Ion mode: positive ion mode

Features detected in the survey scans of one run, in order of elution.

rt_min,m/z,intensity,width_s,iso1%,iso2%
15.46,595.550,3.1e1,4,-,-
15.46,583.569,2.0e1,3,-,-
15.46,158.963,1.3e1,6,-,-
15.46,559.482,1.2e1,6,-,-
15.47,636.594,5.4e1,8,-,-
15.47,494.440,2.9e1,4,-,-
15.47,670.595,2.2e1,6,-,-
15.47,521.469,1.6e1,4,-,-
15.47,100.963,1.5e1,6,-,-
15.47,624.596,4.0e1,3,-,-
15.47,614.506,3.2e1,4,-,-
15.47,621.572,3.0e1,7,-,-
15.47,537.487,2.9e1,9,-,-
15.47,547.461,1.9e1,4,-,-
15.47,707.652,1.7e1,5,-,-
15.47,685.597,1.3e1,4,-,-
15.48,604.547,5.7e1,19,-,-
15.48,526.505,5.3e1,8,-,-
15.48,568.537,5.3e1,15,-,-
15.48,619.555,2.9e1,9,-,-
15.48,688.619,2.6e1,6,-,-
15.49,165.995,3.2e1,7,-,-
15.49,284.904,2.6e1,5,-,-
15.49,628.530,2.2e1,4,-,-
15.49,519.439,1.4e1,9,-,-
15.49,457.296,1.4e1,4,-,-
15.49,137.970,1.2e1,5,-,-
15.50,642.548,3.1e1,10,-,-
15.50,542.520,2.1e1,4,-,-
15.50,544.447,1.7e1,13,-,-
15.50,156.994,1.7e1,5,-,-
15.50,927.201,1.7e1,5,-,-
15.50,436.349,1.5e1,4,-,-
15.50,157.090,7.1e0,6,-,-
15.51,540.511,5.2e1,6,-,-
15.51,602.529,4.5e1,5,-,-
15.51,652.615,3.9e1,7,-,-
15.51,581.545,3.4e1,9,-,-
15.51,114.021,2.3e1,21,-,-
15.51,492.432,2.1e1,5,-,-
15.51,513.493,1.8e1,4,-,-
15.51,928.175,1.8e1,5,-,-
15.51,629.559,1.5e1,5,-,-
15.51,419.291,1.3e1,5,-,-
15.51,102.513,1.1e1,9,-,-
15.52,702.630,3.6e1,6,-,-
15.52,546.470,3.1e1,5,-,-
15.52,617.539,2.5e1,3,-,-
15.52,556.545,2.1e1,6,-,-
15.52,114.018,1.9e1,3,-,-
15.52,495.445,1.6e1,7,-,-
15.52,521.457,1.6e1,6,-,-
15.53,620.562,5.6e1,4,-,-
15.53,660.597,4.5e1,18,-,-
15.53,676.613,4.3e1,5,-,-
15.53,664.627,3.9e1,4,-,-
15.53,595.564,3.6e1,3,-,-
15.53,245.877,3.2e1,6,-,-
15.53,551.507,3.1e1,5,-,-
15.53,645.577,2.6e1,6,-,-
15.53,673.583,2.0e1,4,-,-
15.53,524.482,5.7e1,7,-,-
15.53,144.983,5.6e1,11,-,-
15.53,527.506,1.9e1,8,-,-
15.54,646.588,5.1e1,8,-,-
15.54,662.609,4.6e1,12,-,-
15.54,579.533,3.8e1,8,-,-
15.54,583.553,2.6e1,6,-,-
15.54,541.524,2.6e1,7,-,-
15.54,559.472,1.5e1,4,-,-
15.54,760.720,1.3e1,2,-,-
15.54,113.970,1.2e1,7,-,-
15.54,571.577,1.1e1,5,-,-
15.55,610.583,5.4e1,7,-,-
15.55,525.498,2.9e1,3,-,-
15.55,472.441,8.1e0,4,-,-
15.56,628.539,3.5e1,2,-,-
15.56,427.280,2.9e1,5,-,-
15.57,494.441,2.8e1,5,-,-
15.57,561.490,2.4e1,3,-,-
15.57,716.650,1.9e1,6,-,-
15.57,113.524,1.5e1,5,-,-
15.57,111.978,8.1e0,5,-,-
15.58,553.521,4.7e1,6,-,-
15.58,703.634,1.7e1,4,-,-
15.58,110.023,1.5e1,9,-,-
15.58,102.132,1.3e1,5,-,-
15.58,674.613,3.7e1,9,-,-
15.58,507.245,3.7e1,10,-,-
15.58,532.453,3.4e1,9,-,-
15.58,678.649,3.4e1,5,53,-
15.58,633.567,3.1e1,10,-,-
15.58,528.519,1.7e1,5,-,-
15.58,687.598,1.5e1,4,-,-
15.59,524.493,5.6e1,6,-,-
15.59,540.516,5.1e1,5,-,-
15.59,523.468,3.0e1,5,-,-
15.59,654.566,2.7e1,5,-,-
15.59,647.602,2.7e1,5,-,-
15.59,570.459,1.9e1,4,-,-
